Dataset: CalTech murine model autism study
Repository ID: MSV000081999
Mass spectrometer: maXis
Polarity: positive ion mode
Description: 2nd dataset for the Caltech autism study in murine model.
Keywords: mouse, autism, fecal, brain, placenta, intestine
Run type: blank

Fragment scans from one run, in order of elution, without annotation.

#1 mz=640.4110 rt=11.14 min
81.0291: 2%
87.0443: 17%
152.9289: 2%
162.9088: 2%
258.1647: 4%
261.1539: 3%
261.9580: 2%
264.1848: 2%
287.1261: 3%
302.8247: 3%
345.7132: 2%
407.2986: 2%
485.3025: 3%
617.4081: 9%
617.8930: 3%
637.9332: 16%
638.4201: 8%
640.4106: 100%

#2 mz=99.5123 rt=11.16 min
74.9374: 9%
87.0119: 14%
88.0062: 21%
92.9457: 6%
97.0104: 100%
97.1116: 16%

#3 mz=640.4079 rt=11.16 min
87.0428: 7%
117.0870: 4%
123.0816: 2%
140.0758: 3%
200.1223: 5%
229.1366: 4%
230.1577: 2%
233.1799: 3%
301.1817: 3%
417.2450: 3%
456.2200: 2%
533.3240: 2%
617.8661: 2%
618.3929: 3%
626.2678: 3%
637.9373: 16%
638.4321: 20%
640.4090: 100%

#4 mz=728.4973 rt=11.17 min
115.0735: 5%
175.1287: 4%
184.0733: 4%
190.9057: 5%
254.0275: 5%
291.2153: 4%
331.2288: 3%
447.2826: 4%
510.7512: 4%
524.5045: 4%
621.4233: 3%
636.1643: 4%
718.0115: 6%
725.0300: 6%
726.0242: 10%
726.5382: 4%
726.7230: 3%
728.4973: 100%

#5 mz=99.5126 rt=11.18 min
78.9983: 13%
79.0194: 11%
84.0884: 11%
88.0064: 14%
92.9498: 12%
96.9891: 16%
97.0091: 100%
98.0061: 36%

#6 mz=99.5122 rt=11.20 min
74.9377: 8%
78.9996: 7%
88.0016: 29%
89.0004: 14%
97.0082: 100%
98.0072: 10%

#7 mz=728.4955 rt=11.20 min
101.0862: 5%
175.1320: 7%
244.1641: 6%
272.1582: 4%
275.0210: 5%
447.2904: 4%
447.8248: 8%
505.3454: 8%
643.6213: 5%
660.5549: 4%
718.9661: 4%
724.1094: 7%
725.5087: 5%
725.8237: 5%
726.0122: 19%
726.1954: 4%
726.5378: 14%
728.4968: 100%

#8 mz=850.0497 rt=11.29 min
149.0580: 2%
175.9889: 4%
209.0503: 3%
245.9396: 3%
299.9250: 5%
411.9396: 3%
431.9537: 4%
451.9486: 6%
543.9564: 6%
563.9651: 5%
635.9592: 3%
655.9694: 3%
675.9852: 13%
807.7844: 3%
807.9252: 4%
808.0021: 100%
809.0023: 9%
850.0450: 28%

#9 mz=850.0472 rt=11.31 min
85.0989: 4%
117.0890: 3%
184.0707: 3%
245.9403: 3%
299.9278: 5%
328.9568: 3%
337.9466: 5%
388.9828: 3%
431.9459: 3%
543.9617: 5%
563.9622: 5%
583.9791: 4%
655.9744: 3%
675.9741: 13%
676.9756: 3%
807.9951: 100%
809.0018: 10%
850.0409: 49%

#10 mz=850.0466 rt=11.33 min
184.0738: 4%
230.9262: 4%
245.9309: 4%
247.9340: 5%
317.9362: 3%
319.9375: 3%
339.9430: 5%
431.9469: 5%
523.9517: 3%
543.9637: 4%
563.9615: 9%
583.9840: 4%
675.9788: 16%
807.8746: 3%
807.9985: 100%
809.0091: 20%
846.5781: 3%
850.0517: 35%

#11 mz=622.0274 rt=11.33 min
115.0769: 5%
163.8931: 5%
190.1434: 6%
245.9259: 6%
265.9476: 6%
268.9068: 6%
289.0925: 5%
329.9609: 5%
331.9531: 7%
352.9347: 5%
359.8084: 5%
371.9753: 11%
393.9189: 5%
475.9999: 6%
540.0085: 11%
595.1133: 5%
619.3747: 18%
622.0331: 100%

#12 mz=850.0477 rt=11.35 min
299.9265: 4%
319.9327: 4%
339.9408: 3%
464.7384: 3%
543.9654: 3%
563.9680: 6%
635.9738: 4%
655.9828: 5%
675.9514: 6%
675.9734: 8%
695.9900: 3%
807.8884: 3%
807.9987: 100%
809.0048: 17%
810.0062: 3%
817.8398: 3%
835.7509: 4%
850.0458: 35%

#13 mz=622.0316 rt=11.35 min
87.0475: 5%
229.9187: 7%
235.1587: 3%
245.9334: 5%
247.9428: 5%
301.0350: 4%
307.9528: 4%
342.7718: 3%
349.9839: 5%
440.7164: 4%
455.9872: 6%
475.9899: 3%
540.0053: 8%
573.3580: 5%
613.7480: 3%
619.3655: 11%
619.9683: 3%
622.0266: 100%

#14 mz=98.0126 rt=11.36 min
88.0055: 85%
98.0129: 100%

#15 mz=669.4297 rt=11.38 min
87.0437: 11%
145.0842: 3%
200.1176: 2%
203.1254: 4%
229.1460: 2%
258.1594: 2%
258.9482: 2%
327.0271: 2%
626.4092: 2%
644.5909: 2%
646.4246: 2%
652.6263: 2%
666.8951: 2%
666.9523: 25%
667.1006: 2%
667.3987: 5%
667.4543: 13%
669.4323: 100%

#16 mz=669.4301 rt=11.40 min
81.0334: 2%
87.0433: 7%
145.0916: 5%
200.1243: 5%
316.7133: 2%
341.1927: 4%
459.2921: 2%
475.2947: 2%
573.3534: 3%
588.8914: 2%
591.3767: 2%
597.8484: 2%
643.6180: 3%
646.4352: 8%
647.4510: 4%
666.9398: 14%
667.4557: 19%
669.4317: 100%

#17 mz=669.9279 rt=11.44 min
87.0439: 7%
135.0078: 5%
153.0044: 4%
200.1200: 4%
229.1420: 10%
230.9265: 4%
329.0934: 4%
405.2845: 5%
409.0769: 4%
584.3624: 4%
646.9229: 6%
666.8866: 5%
666.9547: 38%
667.2885: 6%
667.4510: 22%
667.9166: 4%
667.9641: 8%
669.9315: 100%

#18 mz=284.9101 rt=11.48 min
117.0654: 11%
165.9850: 11%
174.9009: 11%
210.8853: 22%
219.1077: 11%
230.8628: 21%
232.9081: 15%
233.8971: 22%
234.8935: 20%
240.8813: 13%
242.2877: 27%
244.8841: 12%
256.8890: 59%
258.8774: 14%
261.8925: 51%
279.9050: 100%
280.9280: 11%
281.9016: 11%

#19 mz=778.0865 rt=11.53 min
126.0536: 27%
184.0738: 23%
366.1312: 22%
491.3533: 21%
493.3870: 25%
523.3994: 17%
524.4016: 25%
561.9719: 19%
605.5623: 17%
693.9062: 19%
693.9837: 100%
694.9883: 36%
711.5743: 18%
736.0321: 77%
737.0589: 26%
761.6323: 18%
775.6030: 23%
778.0876: 48%

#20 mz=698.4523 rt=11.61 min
87.0426: 6%
117.0905: 2%
195.0927: 2%
200.1211: 2%
284.8170: 2%
313.2760: 1%
316.2172: 2%
585.9880: 2%
591.3680: 2%
602.7820: 2%
614.5886: 2%
659.5466: 2%
675.9561: 3%
676.4424: 2%
677.2513: 2%
695.9751: 22%
696.4749: 9%
698.4497: 100%

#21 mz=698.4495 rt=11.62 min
87.0445: 8%
200.1234: 1%
203.1298: 2%
210.9088: 1%
229.1448: 2%
232.1750: 1%
261.1585: 1%
285.0836: 1%
313.2107: 2%
313.2719: 2%
343.2101: 1%
419.2112: 2%
457.2791: 2%
505.7664: 1%
675.4515: 2%
695.9750: 27%
696.4722: 17%
698.4512: 100%

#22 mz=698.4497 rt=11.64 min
87.0441: 4%
145.0851: 2%
200.1190: 2%
203.1336: 2%
267.1651: 2%
313.2659: 2%
439.3327: 2%
604.4171: 2%
617.4246: 2%
649.4290: 3%
675.4424: 3%
675.9491: 2%
676.4595: 2%
695.8993: 2%
695.9794: 35%
696.1867: 3%
696.4775: 27%
698.4506: 100%

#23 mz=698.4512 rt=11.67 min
87.0442: 7%
131.0320: 2%
145.0873: 3%
204.0972: 3%
229.1420: 2%
268.8137: 2%
316.7224: 2%
355.2473: 2%
417.2425: 2%
487.3063: 2%
551.4881: 2%
668.9855: 2%
675.4472: 5%
675.9552: 3%
676.4420: 2%
695.9779: 27%
696.4751: 22%
698.4542: 100%

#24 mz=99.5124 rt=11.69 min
79.0778: 9%
87.0055: 11%
88.0047: 20%
92.9490: 18%
97.0079: 100%
98.0076: 16%

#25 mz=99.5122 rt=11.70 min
78.9995: 9%
79.0198: 6%
88.0024: 20%
92.9434: 6%
97.0094: 100%

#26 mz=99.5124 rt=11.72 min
74.9406: 10%
88.0046: 58%
89.0016: 13%
92.9462: 7%
97.0092: 100%
98.0094: 13%

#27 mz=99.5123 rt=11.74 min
88.0040: 14%
89.0032: 7%
92.9440: 7%
97.0086: 100%
97.0563: 4%
98.0074: 22%

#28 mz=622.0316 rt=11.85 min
125.9887: 4%
162.9053: 5%
184.0724: 4%
187.0525: 5%
195.1510: 4%
204.9522: 6%
309.9561: 7%
312.9376: 6%
351.9622: 7%
373.9722: 4%
415.9721: 5%
516.3265: 5%
539.9980: 10%
540.0387: 5%
618.9197: 6%
619.3562: 23%
620.3824: 9%
622.0296: 100%

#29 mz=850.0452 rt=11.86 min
212.9173: 4%
236.9630: 4%
245.9394: 8%
337.9468: 5%
339.9412: 5%
359.9462: 6%
431.9474: 4%
543.9521: 4%
563.9719: 6%
574.0106: 4%
655.9621: 4%
675.9813: 18%
696.0041: 4%
805.5266: 5%
808.0009: 100%
809.0078: 27%
810.0077: 5%
850.0490: 74%

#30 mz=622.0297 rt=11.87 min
85.1011: 7%
101.0943: 5%
133.0735: 5%
146.9118: 6%
162.9073: 5%
254.9040: 5%
390.2733: 5%
413.9775: 6%
428.8145: 6%
435.9786: 6%
478.0069: 5%
496.4569: 6%
540.0090: 16%
600.2321: 7%
618.9013: 8%
619.3629: 36%
620.3719: 16%
622.0254: 100%
